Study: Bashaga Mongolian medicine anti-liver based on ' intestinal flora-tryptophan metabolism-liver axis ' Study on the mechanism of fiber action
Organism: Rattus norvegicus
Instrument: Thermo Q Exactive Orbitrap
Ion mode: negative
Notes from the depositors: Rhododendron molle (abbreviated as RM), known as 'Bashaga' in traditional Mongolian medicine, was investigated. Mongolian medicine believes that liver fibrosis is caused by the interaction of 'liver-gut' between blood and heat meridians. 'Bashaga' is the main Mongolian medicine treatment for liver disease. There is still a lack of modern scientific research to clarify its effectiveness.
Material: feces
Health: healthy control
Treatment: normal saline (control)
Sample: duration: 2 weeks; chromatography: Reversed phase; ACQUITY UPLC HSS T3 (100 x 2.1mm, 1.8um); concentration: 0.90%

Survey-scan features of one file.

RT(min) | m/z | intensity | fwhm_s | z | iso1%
2.48 | 234.0981 | 1.8e5 | 12 | - | -
2.48 | 234.0075 | 1.7e5 | 12 | - | -
2.48 | 249.0074 | 1.6e5 | 10 | - | -
2.48 | 237.0073 | 1.5e5 | 12 | - | -
2.48 | 270.1098 | 1.5e5 | 15 | - | -
2.48 | 228.0987 | 1.4e5 | 13 | - | -
2.48 | 236.0233 | 1.4e5 | 13 | - | -
2.48 | 191.0191 | 1.4e5 | 10 | - | -
2.48 | 243.0985 | 1.3e5 | 15 | - | -
2.48 | 207.0329 | 1.2e5 | 8 | - | -
2.48 | 333.1306 | 1.2e5 | 10 | - | -
2.48 | 300.1201 | 1.1e5 | 10 | - | -
2.48 | 365.0658 | 1.0e5 | 10 | - | -
2.48 | 253.0388 | 1.0e5 | 17 | - | -
2.48 | 189.0398 | 9.9e4 | 23 | - | -
2.48 | 268.0499 | 9.2e4 | 12 | - | -
2.48 | 332.1466 | 9.0e4 | 15 | - | -
2.48 | 531.1570 | 9.0e4 | 8 | - | -
2.48 | 220.0823 | 8.9e4 | 8 | - | -
2.48 | 333.0291 | 8.9e4 | 27 | - | -
2.48 | 287.1251 | 8.8e4 | 23 | - | -
2.48 | 177.0761 | 8.7e4 | 12 | - | -
2.48 | 239.0229 | 8.6e4 | 8 | - | -
2.48 | 314.1362 | 8.2e4 | 17 | - | -
2.48 | 253.0025 | 8.1e4 | 10 | - | -
2.48 | 160.0243 | 8.0e4 | 13 | - | -
2.48 | 242.1145 | 7.9e4 | 13 | - | -
2.48 | 347.0556 | 7.8e4 | 8 | - | -
2.48 | 267.0181 | 7.0e4 | 10 | - | -
2.48 | 383.1209 | 7.0e4 | 10 | - | -
2.48 | 373.0893 | 6.6e4 | 8 | - | -
2.48 | 276.0729 | 6.3e4 | 15 | - | -
2.48 | 271.1303 | 6.2e4 | 34 | - | -
2.48 | 328.1518 | 5.8e4 | 21 | - | -
2.48 | 278.0888 | 5.5e4 | 12 | - | -
2.51 | 839.2306 | 3.2e5 | 10 | 1 | 26
2.51 | 307.0971 | 2.8e5 | 8 | - | -
2.51 | 595.1085 | 2.7e5 | 10 | - | -
2.51 | 677.1782 | 2.7e5 | 10 | 1 | 33
2.51 | 251.0232 | 2.7e5 | 12 | - | -
2.51 | 204.0872 | 2.6e5 | 13 | - | -
2.51 | 279.0182 | 2.6e5 | 12 | - | -
2.51 | 144.0657 | 2.2e5 | 15 | - | -
2.51 | 272.0779 | 2.1e5 | 15 | - | -
2.51 | 357.0501 | 2.0e5 | 12 | - | -
2.51 | 224.0925 | 1.8e5 | 10 | - | -
2.51 | 260.0776 | 1.8e5 | 17 | - | -
2.51 | 152.0342 | 1.8e5 | 10 | - | -
2.51 | 282.0846 | 1.8e5 | 10 | - | -
2.51 | 305.0813 | 1.8e5 | 13 | - | -
2.51 | 238.0718 | 1.6e5 | 10 | - | -
2.51 | 203.0556 | 1.5e5 | 17 | - | -
2.51 | 246.0619 | 1.4e5 | 12 | - | -
2.51 | 235.0279 | 1.3e5 | 10 | - | -
2.51 | 195.0327 | 1.2e5 | 10 | - | -
2.51 | 240.0989 | 1.2e5 | 15 | - | -
2.51 | 223.0278 | 1.2e5 | 12 | - | -
2.51 | 340.1515 | 1.0e5 | 13 | - | -
2.51 | 191.0555 | 9.8e4 | 15 | - | -
2.51 | 294.0293 | 9.3e4 | 15 | - | -
2.51 | 164.0345 | 8.9e4 | 13 | - | -
2.51 | 210.0769 | 8.8e4 | 32 | - | -
2.51 | 313.1410 | 8.5e4 | 15 | - | -
2.51 | 256.0939 | 8.3e4 | 10 | - | -
2.51 | 217.0172 | 7.9e4 | 17 | - | -
2.51 | 244.1192 | 7.8e4 | 32 | - | -
2.51 | 427.1458 | 7.6e4 | 10 | - | -
2.51 | 259.0463 | 7.0e4 | 17 | - | -
2.51 | 345.0397 | 6.3e4 | 10 | - | -
2.51 | 345.1307 | 5.8e4 | 19 | - | -
2.51 | 317.0991 | 5.6e4 | 10 | - | -
2.51 | 248.0777 | 5.6e4 | 15 | - | -
2.51 | 323.0993 | 5.6e4 | 10 | - | -
2.51 | 302.0886 | 5.5e4 | 27 | - | -
2.51 | 307.0132 | 5.0e4 | 10 | - | -
2.51 | 307.0608 | 4.9e4 | 10 | - | -
2.51 | 336.0398 | 4.7e4 | 10 | - | -
2.51 | 285.0732 | 4.5e4 | 13 | - | -
2.51 | 382.1986 | 4.4e4 | 8 | - | -
2.51 | 215.0671 | 4.0e4 | 15 | - | -
2.55 | 230.0668 | 3.7e5 | 13 | - | -
2.55 | 273.0733 | 3.6e5 | 8 | - | -
2.55 | 204.9807 | 3.4e5 | 8 | - | -
2.55 | 355.0997 | 3.3e5 | 8 | - | -
2.55 | 275.0233 | 3.2e5 | 8 | - | -
2.55 | 364.1258 | 3.2e5 | 8 | - | -
2.55 | 221.0122 | 2.7e5 | 11 | - | -
2.55 | 770.2833 | 2.4e5 | 8 | - | -
2.55 | 174.0764 | 2.3e5 | 11 | - | -
2.55 | 218.0667 | 2.2e5 | 8 | - | -
2.55 | 205.0714 | 2.1e5 | 13 | - | -
2.55 | 302.1359 | 1.8e5 | 17 | - | -
2.55 | 130.0499 | 1.5e5 | 8 | - | -
2.55 | 529.1412 | 1.5e5 | 13 | - | -
2.55 | 250.0392 | 1.4e5 | 11 | - | -
2.55 | 173.0924 | 1.3e5 | 15 | - | -
2.55 | 228.0511 | 1.2e5 | 21 | - | -
2.55 | 175.0240 | 1.1e5 | 10 | - | -
2.55 | 209.0121 | 1.0e5 | 12 | - | -
2.55 | 210.0880 | 8.9e4 | 11 | - | -
2.55 | 415.1725 | 8.2e4 | 19 | - | -
2.55 | 308.0451 | 7.9e4 | 15 | - | -
2.55 | 243.1350 | 7.9e4 | 15 | - | -
2.55 | 274.1411 | 7.7e4 | 8 | - | -
2.55 | 485.1520 | 7.6e4 | 8 | - | -
2.55 | 263.0233 | 7.2e4 | 19 | - | -
2.55 | 231.0984 | 7.2e4 | 10 | - | -
2.55 | 283.1301 | 7.1e4 | 15 | - | -
2.55 | 261.0621 | 7.1e4 | 17 | - | -
2.55 | 515.1259 | 7.1e4 | 12 | - | -
2.55 | 247.0393 | 7.0e4 | 8 | - | -
2.55 | 244.0462 | 6.8e4 | 10 | - | -
2.55 | 321.0762 | 6.6e4 | 10 | - | -
2.55 | 230.1146 | 6.5e4 | 8 | - | -
2.55 | 351.1568 | 6.4e4 | 11 | - | -
2.55 | 374.1571 | 6.3e4 | 12 | - | -
2.55 | 331.1151 | 6.2e4 | 13 | - | -
2.55 | 455.1410 | 5.9e4 | 15 | - | -
2.55 | 140.0343 | 5.8e4 | 36 | - | -
2.55 | 225.0515 | 5.8e4 | 11 | - | -
2.55 | 301.1409 | 5.8e4 | 15 | - | -
2.55 | 315.1203 | 5.7e4 | 15 | - | -
2.55 | 377.1027 | 5.4e4 | 17 | - | -
2.55 | 322.0602 | 4.7e4 | 15 | - | -
2.55 | 334.0605 | 4.6e4 | 15 | - | -
2.55 | 127.0138 | 4.0e4 | 71 | - | -
2.58 | 273.1095 | 3.7e5 | 11 | - | -
2.58 | 335.0653 | 3.1e5 | 8 | - | -
2.58 | 108.0443 | 3.0e5 | 11 | - | -
2.58 | 255.0988 | 2.8e5 | 17 | - | -
2.58 | 303.1199 | 2.6e5 | 17 | - | -
2.58 | 277.0866 | 2.3e5 | 11 | - | -
2.58 | 264.9686 | 2.3e5 | 11 | - | -
2.58 | 276.0181 | 2.1e5 | 11 | - | -
2.58 | 161.0447 | 2.0e5 | 13 | - | -
2.58 | 316.1516 | 1.7e5 | 19 | - | -
2.58 | 417.0973 | 1.7e5 | 11 | - | -
2.58 | 214.0718 | 1.7e5 | 25 | - | -
2.58 | 215.1034 | 1.7e5 | 11 | - | -
2.58 | 120.0443 | 1.7e5 | 13 | - | -
2.58 | 281.9714 | 1.6e5 | 11 | - | -
2.58 | 248.0234 | 1.6e5 | 15 | - | -
2.58 | 249.0979 | 1.4e5 | 11 | - | -
2.58 | 262.0934 | 1.4e5 | 17 | - | -
2.58 | 247.0823 | 1.3e5 | 17 | - | -
2.58 | 330.1674 | 1.3e5 | 13 | - | -
2.58 | 363.1416 | 1.3e5 | 11 | - | -
2.58 | 278.0342 | 1.3e5 | 19 | - | -
2.58 | 199.9414 | 1.3e5 | 8 | - | -
2.58 | 212.0561 | 1.3e5 | 23 | - | -
2.58 | 285.1095 | 1.2e5 | 17 | - | -
2.58 | 230.0304 | 1.2e5 | 8 | - | -
2.58 | 244.0827 | 1.1e5 | 23 | - | -
2.58 | 537.1937 | 1.1e5 | 11 | - | -
2.58 | 257.0780 | 1.0e5 | 17 | - | -
2.58 | 270.0621 | 9.8e4 | 11 | - | -
2.58 | 295.0498 | 9.8e4 | 15 | - | -
2.58 | 136.0394 | 9.5e4 | 15 | - | -
2.58 | 239.0596 | 9.3e4 | 11 | - | -
2.58 | 258.0621 | 9.1e4 | 23 | - | -
2.58 | 288.0729 | 8.8e4 | 13 | - | -
2.58 | 695.2632 | 8.8e4 | 8 | - | -
2.58 | 265.0391 | 8.7e4 | 25 | - | -
2.58 | 293.0340 | 8.7e4 | 15 | - | -
2.58 | 284.1255 | 8.6e4 | 17 | - | -
2.58 | 255.1351 | 8.4e4 | 8 | - | -
2.58 | 205.0350 | 8.2e4 | 8 | - | -
2.58 | 237.0439 | 8.1e4 | 25 | - | -
2.58 | 305.0340 | 7.7e4 | 13 | - | -
2.58 | 185.0449 | 7.7e4 | 26 | - | -
2.58 | 281.1144 | 7.7e4 | 34 | - | -
2.58 | 382.1176 | 7.6e4 | 8 | - | -
2.58 | 304.1042 | 7.6e4 | 15 | - | -
2.58 | 259.0937 | 7.4e4 | 15 | - | -
2.58 | 245.0667 | 7.1e4 | 15 | - | -
2.58 | 237.0881 | 7.1e4 | 8 | - | -
2.58 | 353.1725 | 7.0e4 | 19 | - | -
2.58 | 292.0502 | 7.0e4 | 19 | - | -
2.58 | 199.0718 | 6.5e4 | 10 | - | -
2.58 | 313.1046 | 6.2e4 | 21 | - | -
2.58 | 326.1360 | 5.9e4 | 25 | - | -
2.58 | 277.0390 | 5.5e4 | 34 | - | -
2.58 | 252.0524 | 5.3e4 | 17 | - | -
2.58 | 344.1471 | 4.9e4 | 15 | - | -
2.58 | 274.0394 | 4.8e4 | 17 | - | -
2.58 | 309.1200 | 4.2e4 | 15 | - | -
2.62 | 186.0765 | 3.8e5 | 13 | - | -
2.62 | 214.0176 | 3.4e5 | 8 | - | -
2.62 | 215.1398 | 2.7e5 | 8 | - | -
2.62 | 262.0394 | 2.4e5 | 13 | - | -
2.62 | 171.9098 | 2.0e5 | 96 | - | -
2.62 | 220.0282 | 1.8e5 | 13 | - | -
2.62 | 235.1186 | 1.7e5 | 8 | - | -
2.62 | 211.0720 | 1.4e5 | 15 | - | -
2.62 | 298.0607 | 1.4e5 | 8 | - | -
2.62 | 279.0548 | 1.3e5 | 23 | - | -
2.62 | 346.1620 | 1.2e5 | 15 | - | -
2.62 | 387.1417 | 1.1e5 | 11 | - | -
2.62 | 191.0919 | 1.1e5 | 11 | - | -
2.62 | 373.1729 | 1.1e5 | 23 | - | -
2.62 | 317.1358 | 1.0e5 | 23 | - | -
2.62 | 317.0812 | 9.3e4 | 11 | - | -
2.62 | 229.0352 | 9.3e4 | 15 | - | -
2.62 | 347.1462 | 8.7e4 | 21 | - | -
2.62 | 276.1090 | 8.4e4 | 21 | - | -
2.62 | 234.0442 | 8.3e4 | 15 | - | -
2.62 | 155.0341 | 8.1e4 | 13 | - | -
2.62 | 256.0828 | 7.9e4 | 34 | - | -
2.62 | 339.0763 | 7.1e4 | 21 | - | -
2.62 | 299.0886 | 7.0e4 | 13 | - | -
2.62 | 237.0618 | 7.0e4 | 30 | - | -
2.62 | 208.0611 | 6.8e4 | 11 | - | -
2.62 | 316.1881 | 6.7e4 | 8 | - | -
2.62 | 284.0780 | 6.3e4 | 19 | - | -
2.62 | 328.0526 | 6.3e4 | 15 | - | -
2.62 | 157.0498 | 5.6e4 | 8 | - | -
2.62 | 347.0918 | 5.4e4 | 11 | - | -
2.62 | 273.0623 | 5.2e4 | 13 | - | -
2.62 | 393.0979 | 5.2e4 | 11 | - | -
2.62 | 304.0500 | 5.1e4 | 21 | - | -
2.62 | 171.0292 | 5.0e4 | 28 | - | -
2.62 | 323.1714 | 4.8e4 | 8 | - | -
2.62 | 127.0390 | 4.8e4 | 17 | - | -
2.65 | 184.0609 | 3.9e5 | 13 | - | -
2.65 | 233.0125 | 1.9e5 | 11 | - | -
2.65 | 242.0670 | 1.4e5 | 21 | - | -
2.65 | 286.0030 | 1.1e5 | 11 | - | -
2.65 | 239.0673 | 7.1e4 | 19 | - | -
2.65 | 201.0400 | 7.1e4 | 17 | - | -
2.65 | 309.1099 | 6.4e4 | 11 | - | -
2.65 | 125.0347 | 5.7e4 | 15 | - | -
2.65 | 288.1094 | 5.3e4 | 17 | - | -
2.69 | 173.0812 | 3.8e5 | 19 | - | -
2.69 | 246.0985 | 3.7e5 | 11 | - | -
2.69 | 188.0922 | 2.8e5 | 15 | - | -
2.69 | 357.0800 | 2.5e5 | 6 | - | -
2.69 | 295.0860 | 1.9e5 | 11 | - | -
2.69 | 243.0510 | 1.4e5 | 15 | - | -
2.69 | 293.1148 | 1.4e5 | 9 | - | -
2.69 | 230.1032 | 1.2e5 | 11 | - | -
2.69 | 329.1358 | 1.2e5 | 17 | - | -
2.69 | 344.1830 | 1.1e5 | 15 | - | -
2.69 | 171.0655 | 1.1e5 | 15 | - | -
2.69 | 229.1191 | 8.3e4 | 27 | - | -
2.69 | 219.0871 | 8.3e4 | 13 | - | -
2.69 | 277.1195 | 7.9e4 | 11 | - | -
2.69 | 221.0488 | 7.0e4 | 26 | - | -
2.69 | 204.0335 | 6.3e4 | 11 | - | -
2.69 | 279.1354 | 5.7e4 | 11 | - | -
2.69 | 295.1301 | 4.2e4 | 21 | - | -
2.69 | 363.0873 | 3.7e4 | 11 | - | -
2.72 | 258.0985 | 3.1e5 | 11 | - | -
2.72 | 164.0709 | 2.8e5 | 6 | - | -
2.72 | 217.1191 | 2.5e5 | 11 | - | -
2.72 | 244.1304 | 2.5e5 | 11 | - | -
2.72 | 173.0448 | 2.4e5 | 19 | - | -
2.72 | 178.0503 | 2.2e5 | 9 | - | -
2.72 | 334.1414 | 1.9e5 | 6 | - | -
2.72 | 321.9661 | 1.8e5 | 6 | - | -
2.72 | 299.1251 | 1.7e5 | 11 | - | -
2.72 | 289.0504 | 1.7e5 | 11 | - | -
2.72 | 271.0938 | 1.6e5 | 11 | - | -
2.72 | 226.0719 | 1.4e5 | 19 | - | -
2.72 | 213.9572 | 1.2e5 | 13 | - | -
2.72 | 251.0599 | 1.2e5 | 19 | - | -
2.72 | 143.0340 | 1.2e5 | 21 | - | -
2.72 | 175.0605 | 1.1e5 | 15 | - | -
2.72 | 358.1990 | 1.1e5 | 15 | - | -
2.72 | 193.0171 | 9.9e4 | 21 | - | -
2.72 | 225.0878 | 8.1e4 | 25 | - | -
2.72 | 218.0125 | 7.9e4 | 19 | - | -
2.72 | 270.0988 | 7.4e4 | 21 | - | -
2.72 | 353.1363 | 6.8e4 | 15 | - | -
2.72 | 223.0648 | 6.0e4 | 8 | - | -
2.72 | 375.0762 | 6.0e4 | 9 | - | -
2.72 | 205.1078 | 5.6e4 | 13 | - | -
2.72 | 183.0657 | 5.6e4 | 19 | - | -
2.72 | 290.1249 | 5.4e4 | 13 | - | -
2.72 | 259.0285 | 5.4e4 | 9 | - | -
2.72 | 362.8757 | 5.1e4 | 34 | - | -
2.72 | 220.0650 | 4.9e4 | 13 | - | -
2.72 | 312.1203 | 4.9e4 | 15 | - | -
2.72 | 365.0913 | 3.9e4 | 13 | - | -
2.72 | 349.1872 | 3.7e4 | 19 | - | -
2.72 | 331.0607 | 3.6e4 | 11 | - | -
2.76 | 187.1082 | 3.9e5 | 11 | - | -
2.76 | 305.1609 | 3.8e5 | 17 | - | -
2.76 | 201.1240 | 3.5e5 | 11 | - | -
2.76 | 275.1140 | 3.2e5 | 17 | - | -
2.76 | 231.1349 | 3.0e5 | 11 | - | -
2.76 | 253.1195 | 2.7e5 | 11 | - | -
2.76 | 299.0810 | 2.3e5 | 13 | - | -
2.76 | 258.1462 | 2.2e5 | 13 | - | -
2.76 | 269.1147 | 2.2e5 | 13 | - | -
2.76 | 161.0812 | 1.5e5 | 15 | - | -
2.76 | 307.1765 | 1.5e5 | 13 | - | -
2.76 | 277.1295 | 1.3e5 | 19 | - | -
2.76 | 150.0552 | 1.2e5 | 15 | - | -
2.76 | 139.0391 | 1.2e5 | 15 | - | -
2.76 | 321.1557 | 1.1e5 | 19 | - | -
2.76 | 229.0830 | 8.6e4 | 9 | - | -
2.76 | 213.0878 | 7.9e4 | 19 | - | -
2.76 | 315.1678 | 6.5e4 | 19 | - | -
2.76 | 345.1779 | 5.7e4 | 13 | - | -
2.76 | 297.1094 | 5.6e4 | 21 | - | -
2.76 | 286.0935 | 5.3e4 | 28 | - | -
2.76 | 329.1835 | 4.4e4 | 13 | - | -
2.76 | 322.0947 | 4.1e4 | 26 | - | -
2.80 | 227.1400 | 2.0e5 | 11 | - | -
2.80 | 187.0970 | 1.6e5 | 15 | - | -
2.80 | 200.0924 | 1.5e5 | 13 | - | -
2.80 | 273.0985 | 1.4e5 | 15 | - | -
2.80 | 387.1890 | 1.3e5 | 9 | - | -
2.80 | 431.0946 | 1.1e5 | 11 | - | -
2.80 | 158.0814 | 9.7e4 | 17 | - | -
2.80 | 315.0657 | 9.1e4 | 17 | - | -
2.80 | 230.0127 | 8.6e4 | 13 | - | -
2.80 | 249.0440 | 8.0e4 | 23 | - | -
2.80 | 159.0655 | 7.5e4 | 26 | - | -
2.80 | 263.1502 | 6.2e4 | 13 | - | -
2.80 | 169.0499 | 5.5e4 | 19 | - | -
2.80 | 369.1314 | 5.1e4 | 15 | - | -
2.80 | 276.0552 | 4.8e4 | 23 | - | -
2.80 | 207.9183 | 3.6e4 | 21 | - | -
2.83 | 361.0968 | 3.7e5 | 11 | - | -
2.83 | 219.1235 | 3.2e5 | 13 | - | -
2.83 | 368.0993 | 2.5e5 | 11 | - | -
2.83 | 214.1082 | 2.3e5 | 19 | - | -
2.83 | 176.0347 | 2.3e5 | 21 | - | -
2.83 | 302.1725 | 1.9e5 | 11 | - | -
2.83 | 293.1511 | 1.5e5 | 13 | - | -
2.83 | 240.0513 | 1.4e5 | 11 | - | -
2.83 | 288.1548 | 1.4e5 | 58 | - | -
2.83 | 202.1081 | 1.2e5 | 11 | - | -
2.83 | 269.0783 | 1.2e5 | 11 | - | -
2.83 | 272.1620 | 1.1e5 | 15 | - | -
2.83 | 222.0770 | 9.1e4 | 11 | - | -
2.83 | 229.0175 | 9.0e4 | 13 | - | -
2.83 | 317.1251 | 8.4e4 | 13 | - | -
2.83 | 251.1037 | 7.5e4 | 24 | - | -
2.83 | 201.0223 | 7.1e4 | 11 | - | -
2.83 | 216.1238 | 6.9e4 | 13 | - | -
2.83 | 278.1148 | 6.2e4 | 9 | - | -
2.83 | 317.0338 | 5.8e4 | 19 | - | -
2.83 | 212.0925 | 5.6e4 | 30 | - | -
2.83 | 319.0494 | 5.5e4 | 19 | - | -
2.83 | 285.1459 | 5.4e4 | 9 | - | -
2.83 | 290.0712 | 5.2e4 | 11 | - | -
2.83 | 368.1566 | 4.9e4 | 13 | - | -
2.83 | 312.1096 | 4.8e4 | 13 | - | -
2.83 | 280.0829 | 4.6e4 | 15 | - | -
2.83 | 291.0548 | 4.1e4 | 21 | - | -
2.83 | 337.1415 | 3.8e4 | 11 | - | -
2.83 | 350.1356 | 3.6e4 | 9 | - | -
2.83 | 116.9317 | 3.4e4 | 17 | - | -
2.83 | 266.0674 | 3.3e4 | 13 | - | -
2.83 | 224.9212 | 3.3e4 | 21 | - | -
2.87 | 284.1143 | 3.6e5 | 11 | - | -
2.87 | 263.0598 | 3.4e5 | 11 | - | -
2.87 | 267.0912 | 3.1e5 | 6 | - | -
2.87 | 305.9714 | 2.7e5 | 9 | - | -
2.87 | 228.0334 | 2.2e5 | 9 | - | -
2.87 | 311.1252 | 2.2e5 | 9 | - | -
2.87 | 166.0503 | 2.0e5 | 15 | - | -
2.87 | 193.0978 | 1.9e5 | 9 | - | -
2.87 | 321.0652 | 1.5e5 | 15 | - | -
2.87 | 261.0076 | 1.4e5 | 11 | - | -
2.87 | 221.0929 | 1.4e5 | 13 | - | -
2.87 | 293.0705 | 1.2e5 | 15 | - | -
2.87 | 395.1715 | 1.2e5 | 9 | 1 | 36
2.87 | 303.1563 | 1.2e5 | 11 | - | -
2.87 | 265.0754 | 1.2e5 | 30 | - | -
2.87 | 229.0716 | 1.1e5 | 17 | - | -
2.87 | 319.1401 | 1.0e5 | 15 | - | -
2.87 | 202.0175 | 1.0e5 | 13 | - | -
2.87 | 228.0875 | 7.6e4 | 32 | - | -
2.87 | 246.0442 | 7.5e4 | 11 | - | -
2.87 | 236.0562 | 7.3e4 | 23 | - | -
2.87 | 265.1195 | 6.7e4 | 21 | - | -
2.87 | 338.0890 | 6.1e4 | 15 | - | -
2.87 | 148.0395 | 5.8e4 | 19 | - | -
2.87 | 292.0836 | 5.7e4 | 13 | - | -
2.87 | 132.8668 | 5.5e4 | 21 | - | -
2.87 | 191.9458 | 5.0e4 | 24 | - | -
2.87 | 322.1411 | 4.5e4 | 19 | - | -
2.87 | 208.0609 | 4.2e4 | 15 | - | -
2.87 | 137.8908 | 4.2e4 | 28 | - | -
2.87 | 287.0599 | 4.2e4 | 15 | - | -
2.87 | 112.0393 | 4.1e4 | 9 | - | -
2.87 | 306.1102 | 4.0e4 | 9 | - | -
2.87 | 193.0536 | 3.8e4 | 11 | - | -
2.87 | 261.8513 | 3.4e4 | 19 | - | -
2.87 | 300.1094 | 3.2e4 | 11 | - | -
2.90 | 297.0663 | 3.0e5 | 9 | - | -
2.90 | 254.0672 | 2.8e5 | 9 | - | -
2.90 | 383.0921 | 2.3e5 | 15 | 1 | 19
2.90 | 216.0875 | 2.1e5 | 17 | - | -
2.90 | 179.0343 | 2.1e5 | 11 | - | -
2.90 | 198.0767 | 1.6e5 | 24 | - | -
2.90 | 283.0938 | 1.5e5 | 11 | - | -
